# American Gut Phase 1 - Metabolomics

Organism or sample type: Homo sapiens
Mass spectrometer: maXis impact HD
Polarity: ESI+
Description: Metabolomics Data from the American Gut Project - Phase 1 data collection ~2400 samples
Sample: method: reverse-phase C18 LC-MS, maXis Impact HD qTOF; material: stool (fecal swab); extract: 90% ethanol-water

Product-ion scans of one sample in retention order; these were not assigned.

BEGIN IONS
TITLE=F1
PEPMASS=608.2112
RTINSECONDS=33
136.0378 177
138.0345 135
138.0546 408
168.0616 286
186.0797 173
385.1171 424
403.1371 999
404.1343 183
437.4005 135
590.2145 157
END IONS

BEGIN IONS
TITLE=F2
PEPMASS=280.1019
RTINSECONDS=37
104.0520 212
120.1072 65
133.0300 92
134.0383 65
150.0578 999
151.0637 67
168.0487 71
206.8860 69
216.0645 191
258.0428 88
END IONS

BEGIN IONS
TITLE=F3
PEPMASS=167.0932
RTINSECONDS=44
103.0537 34
107.0464 38
120.0806 999
121.0845 155
131.0510 29
149.0576 54
167.0898 40
END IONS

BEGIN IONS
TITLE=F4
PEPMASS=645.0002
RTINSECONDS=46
254.9592 500
285.8163 760
297.0244 912
369.8684 695
477.0720 521
496.3302 630
520.0034 652
599.0234 608
612.2870 999
613.4634 782
END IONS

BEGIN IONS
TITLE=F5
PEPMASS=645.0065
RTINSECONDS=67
80.9486 220
312.9950 302
496.2294 421
514.0967 257
539.6693 321
542.4564 257
599.0527 339
605.4683 275
641.5123 999
641.7322 275
END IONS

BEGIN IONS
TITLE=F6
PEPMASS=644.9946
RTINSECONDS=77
182.0604 896
291.9354 640
321.2090 512
392.9953 461
448.0134 717
509.7282 589
577.4037 666
637.9738 512
638.9793 614
641.2602 999
END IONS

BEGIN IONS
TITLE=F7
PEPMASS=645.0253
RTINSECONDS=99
288.8755 666
316.9407 638
323.2276 722
449.3410 999
449.7207 777
469.4760 832
527.2772 610
549.2505 722
551.2590 888
583.9797 694
END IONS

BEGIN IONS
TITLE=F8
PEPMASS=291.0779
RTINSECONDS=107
97.8607 140
177.0564 133
195.0605 106
227.0742 86
228.9890 110
232.0848 96
251.0768 116
267.0328 110
289.0869 999
291.0771 551
END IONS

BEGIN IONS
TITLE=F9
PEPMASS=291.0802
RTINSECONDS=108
221.0660 77
231.0785 70
251.0815 49
264.8727 70
265.0847 46
268.9654 77
273.0930 47
289.0518 49
289.0882 999
291.0786 303
END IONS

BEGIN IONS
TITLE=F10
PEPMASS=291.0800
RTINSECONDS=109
120.0759 39
133.0138 29
134.9054 31
151.0248 37
195.0513 33
231.0860 44
247.0939 29
249.0466 51
289.0884 999
291.0798 457
END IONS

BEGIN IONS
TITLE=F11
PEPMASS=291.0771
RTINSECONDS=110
109.0643 51
126.0555 76
140.0636 49
151.0248 63
159.0339 51
169.0647 53
232.0837 53
251.0926 88
289.0872 999
291.0782 289
END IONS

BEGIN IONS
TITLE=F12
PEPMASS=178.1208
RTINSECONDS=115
84.9590 53
119.0502 308
137.9522 53
150.0507 82
178.1239 999
END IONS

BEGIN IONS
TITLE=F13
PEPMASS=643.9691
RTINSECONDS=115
274.9307 545
291.9400 581
342.0284 491
443.1368 618
454.4102 527
534.8146 618
538.0107 472
556.5641 472
641.4997 999
641.9949 491
END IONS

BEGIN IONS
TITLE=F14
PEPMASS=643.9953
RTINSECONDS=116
168.9541 302
215.0026 430
219.1777 372
246.8981 267
290.9743 372
528.8694 291
540.1014 279
602.0145 790
618.9842 267
641.0032 999
END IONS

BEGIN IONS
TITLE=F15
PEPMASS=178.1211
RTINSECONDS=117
91.0529 62
119.0442 216
137.0538 102
140.0594 88
178.1225 999
END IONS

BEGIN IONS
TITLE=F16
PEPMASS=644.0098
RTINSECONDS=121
170.9857 59
178.0444 84
385.7883 62
514.2327 59
529.7233 79
603.0925 69
637.8996 69
642.0505 74
642.3440 59
644.0087 999
END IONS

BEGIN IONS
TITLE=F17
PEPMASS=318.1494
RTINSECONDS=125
131.0676 731
145.0978 926
149.0941 804
174.1307 950
186.1025 999
193.1167 706
241.0151 828
242.8483 779
264.9213 950
297.9930 877
END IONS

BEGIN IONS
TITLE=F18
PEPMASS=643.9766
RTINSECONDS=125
204.9733 417
229.9525 417
309.0324 417
418.4293 402
487.0069 879
488.2318 552
520.7976 477
566.1816 402
602.0189 999
623.0294 596
END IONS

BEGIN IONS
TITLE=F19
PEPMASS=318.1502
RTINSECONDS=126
146.0609 426
195.0146 360
205.0332 480
225.0785 453
227.1218 586
227.1807 280
289.9630 386
291.0563 293
303.1532 360
318.1535 999
END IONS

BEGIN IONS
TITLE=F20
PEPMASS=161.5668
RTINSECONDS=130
117.0271 185
126.0440 701
139.0520 854
140.0485 258
140.9855 225
145.0169 119
148.0557 999
155.0204 179
END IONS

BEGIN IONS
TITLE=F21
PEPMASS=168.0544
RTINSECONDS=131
100.0312 28
113.0369 77
117.0367 32
126.0428 144
139.0527 177
145.0177 46
148.0552 151
150.9879 30
163.0267 44
168.0546 999
END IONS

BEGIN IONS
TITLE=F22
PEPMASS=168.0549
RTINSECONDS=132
84.9575 105
117.0340 59
126.0435 194
130.0534 69
139.0516 235
143.9949 136
146.0370 85
148.0566 221
151.0957 62
168.0538 999
END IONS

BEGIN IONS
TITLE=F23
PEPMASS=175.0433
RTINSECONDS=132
114.9785 217
115.0042 99
119.0248 99
142.0448 128
146.8224 187
151.9357 141
154.9221 122
155.0450 463
158.0011 89
175.0441 999
END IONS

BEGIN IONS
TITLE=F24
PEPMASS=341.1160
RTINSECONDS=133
154.0791 64
154.9727 81
163.0763 84
192.8850 95
273.1304 87
295.0899 87
296.0636 72
297.0953 107
297.1553 84
341.1156 999
END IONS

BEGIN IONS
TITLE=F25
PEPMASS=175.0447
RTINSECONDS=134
102.9538 84
121.0960 79
132.9639 77
142.0338 79
146.0412 72
149.9891 102
151.9372 120
155.0468 113
170.0367 72
175.0429 999
END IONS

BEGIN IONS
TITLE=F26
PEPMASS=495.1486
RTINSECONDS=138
85.0310 90
175.1036 109
180.0899 84
190.8839 84
199.9495 78
240.9972 84
453.2115 87
473.9221 143
493.2436 106
495.1505 999
END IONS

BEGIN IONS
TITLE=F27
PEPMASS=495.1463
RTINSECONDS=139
147.0720 91
196.0626 94
237.0690 132
295.0229 88
295.1448 80
315.0982 91
396.1568 105
409.0791 85
437.4424 113
495.1502 999
END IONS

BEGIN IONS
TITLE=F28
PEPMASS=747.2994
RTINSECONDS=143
207.0587 87
310.0046 95
362.9800 92
385.1449 999
386.1414 477
399.1620 100
407.1318 95
512.0076 78
622.0344 89
747.2989 190
END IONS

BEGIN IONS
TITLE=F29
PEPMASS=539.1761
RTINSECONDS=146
133.0855 48
146.0324 62
250.8504 52
282.1601 65
362.1874 68
419.2454 84
437.2264 65
442.4981 74
492.5436 63
539.1762 999
END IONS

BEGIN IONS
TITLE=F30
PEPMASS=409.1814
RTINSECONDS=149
176.1030 26
261.1326 31
299.1679 28
302.0124 38
369.1987 42
370.8961 32
378.9875 27
400.9992 27
407.1910 291
409.1859 999
END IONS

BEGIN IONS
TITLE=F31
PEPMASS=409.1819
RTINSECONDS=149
349.1832 158
350.1858 32
407.1888 999
409.1844 242
END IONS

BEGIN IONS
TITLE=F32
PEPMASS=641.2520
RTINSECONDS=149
89.0599 185
133.0850 182
156.0098 120
177.1133 137
221.1379 21
271.0310 115
327.2024 24
371.2277 999
372.2278 187
373.2333 37
END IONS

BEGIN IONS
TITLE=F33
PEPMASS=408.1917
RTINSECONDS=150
349.1831 683
350.1865 116
351.1846 25
408.1913 999
END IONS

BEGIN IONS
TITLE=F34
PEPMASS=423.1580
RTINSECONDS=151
363.1623 199
364.1654 38
421.1677 999
423.1581 228
END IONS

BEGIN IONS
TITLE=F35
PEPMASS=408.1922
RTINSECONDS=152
349.1827 535
350.1880 81
408.1918 999
END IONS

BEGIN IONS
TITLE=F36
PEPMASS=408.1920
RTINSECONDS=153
349.1830 616
350.1862 97
351.1924 35
408.1916 999
END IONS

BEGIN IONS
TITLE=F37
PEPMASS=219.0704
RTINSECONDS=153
130.0441 51
133.0367 104
139.0521 105
155.0435 63
161.0644 166
168.0539 194
179.0014 49
181.0650 131
190.0677 393
219.0693 999
END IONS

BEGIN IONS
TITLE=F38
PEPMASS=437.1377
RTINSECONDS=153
177.0443 79
195.0536 41
207.0528 48
233.0681 58
291.1067 53
379.1201 104
380.1259 55
393.1553 43
435.2188 79
437.1368 999
END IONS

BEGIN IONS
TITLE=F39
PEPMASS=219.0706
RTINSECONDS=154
118.9194 58
139.0512 126
146.0378 86
161.0640 107
163.0281 49
168.0537 348
176.9318 52
181.0684 131
190.0677 63
219.0704 999
END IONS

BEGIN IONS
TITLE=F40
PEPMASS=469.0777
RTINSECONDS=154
163.0379 151
206.0255 139
207.0284 999
208.0313 139
233.0411 191
245.0475 778
263.0536 820
264.0574 130
451.0668 372
454.2666 120
END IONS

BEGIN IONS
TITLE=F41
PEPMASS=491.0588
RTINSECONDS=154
87.0438 59
188.1183 73
207.0282 67
282.0710 77
386.2434 77
431.9146 69
439.2716 67
447.0648 61
448.8703 63
491.0540 999
END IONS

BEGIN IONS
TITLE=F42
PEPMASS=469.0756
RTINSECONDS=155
147.0392 76
206.0198 195
207.0283 999
208.0243 76
233.0437 110
245.0439 762
263.0508 742
264.0653 154
451.0674 189
469.0759 444
END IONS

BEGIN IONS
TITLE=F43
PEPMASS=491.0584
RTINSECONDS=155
88.0757 64
222.0793 47
228.0207 43
410.6629 44
437.2458 51
444.1909 70
444.6870 41
447.0768 43
455.2473 65
491.0603 999
END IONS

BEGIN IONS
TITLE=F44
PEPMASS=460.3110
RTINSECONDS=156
89.0572 170
133.0861 85
177.1138 117
230.1207 49
236.0726 53
411.2747 52
415.2484 551
416.2516 93
427.1448 49
460.3091 999
END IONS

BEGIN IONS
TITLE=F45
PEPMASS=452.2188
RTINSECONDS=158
393.2090 538
394.2133 98
452.2187 999
END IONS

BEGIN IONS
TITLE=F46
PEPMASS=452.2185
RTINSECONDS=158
393.2093 512
394.2117 72
452.2180 999
END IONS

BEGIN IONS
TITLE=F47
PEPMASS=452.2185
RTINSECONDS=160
393.2096 673
394.2125 86
452.2189 999
END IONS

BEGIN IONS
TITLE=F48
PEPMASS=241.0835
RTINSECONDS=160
100.9933 54
116.9677 62
139.0484 113
155.0478 212
161.0606 91
189.8322 72
190.0699 236
212.0808 188
218.0660 62
241.0852 999
END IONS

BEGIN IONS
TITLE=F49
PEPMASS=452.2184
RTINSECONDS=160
393.1284 23
393.2086 462
394.2131 107
395.2122 27
403.0632 25
452.2184 999
END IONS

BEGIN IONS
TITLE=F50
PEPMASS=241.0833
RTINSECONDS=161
85.0064 60
130.1054 62
148.0482 62
159.0509 62
161.0648 249
168.0530 218
181.0629 77
203.0727 73
212.0762 140
241.0821 999
END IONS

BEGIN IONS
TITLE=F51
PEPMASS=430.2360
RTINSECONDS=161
87.0470 165
89.0609 639
103.0369 801
131.0695 403
133.0854 999
147.0649 146
177.1097 401
221.1358 140
415.2524 730
416.2537 222
END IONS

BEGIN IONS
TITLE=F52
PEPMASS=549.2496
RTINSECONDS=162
88.0723 83
89.0587 166
133.0834 91
303.9679 101
459.2927 88
481.2649 999
482.2620 316
483.2619 153
529.5037 83
535.3372 83
END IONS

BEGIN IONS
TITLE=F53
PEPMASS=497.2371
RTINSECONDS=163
437.2348 146
438.2401 29
495.2413 999
497.2392 129
END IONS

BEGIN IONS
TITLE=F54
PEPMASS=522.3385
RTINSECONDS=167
89.0596 456
133.0855 469
177.1120 207
221.1374 52
265.1641 34
503.3059 999
504.3105 216
505.3130 52
520.3326 879
522.3385 50
END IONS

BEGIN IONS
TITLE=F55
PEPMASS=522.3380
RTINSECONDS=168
89.0595 414
133.0856 446
177.1119 226
221.1383 52
265.1642 36
503.3067 999
504.3084 212
505.3098 55
520.3326 941
522.3383 51
END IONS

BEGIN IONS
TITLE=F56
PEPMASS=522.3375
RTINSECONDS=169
87.0444 36
89.0596 540
133.0854 508
177.1112 235
221.1367 75
503.3060 999
504.3094 227
505.3124 65
520.3323 915
522.3369 47
END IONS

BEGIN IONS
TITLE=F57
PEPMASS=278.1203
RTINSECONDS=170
139.0514 128
159.0481 83
168.0552 98
183.0761 103
189.0423 134
196.0841 86
205.0908 290
207.0526 103
227.0991 137
278.1209 999
END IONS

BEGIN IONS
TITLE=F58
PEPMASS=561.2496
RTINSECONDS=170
103.0384 21
129.0527 13
133.0847 14
175.7997 12
177.1152 10
239.0861 32
517.2924 13
539.4453 11
558.2414 13
561.2487 999
END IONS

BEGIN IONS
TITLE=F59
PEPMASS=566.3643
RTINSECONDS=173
89.0596 346
133.0856 368
134.0892 37
177.1115 132
221.1376 47
547.3319 638
548.3361 154
549.3356 40
564.3588 999
566.3651 61
END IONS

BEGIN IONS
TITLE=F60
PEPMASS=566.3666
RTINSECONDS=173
89.0595 248
133.0858 291
134.0895 25
177.1121 134
221.1376 44
547.3324 639
548.3354 158
549.3371 32
564.3585 999
566.3632 52
END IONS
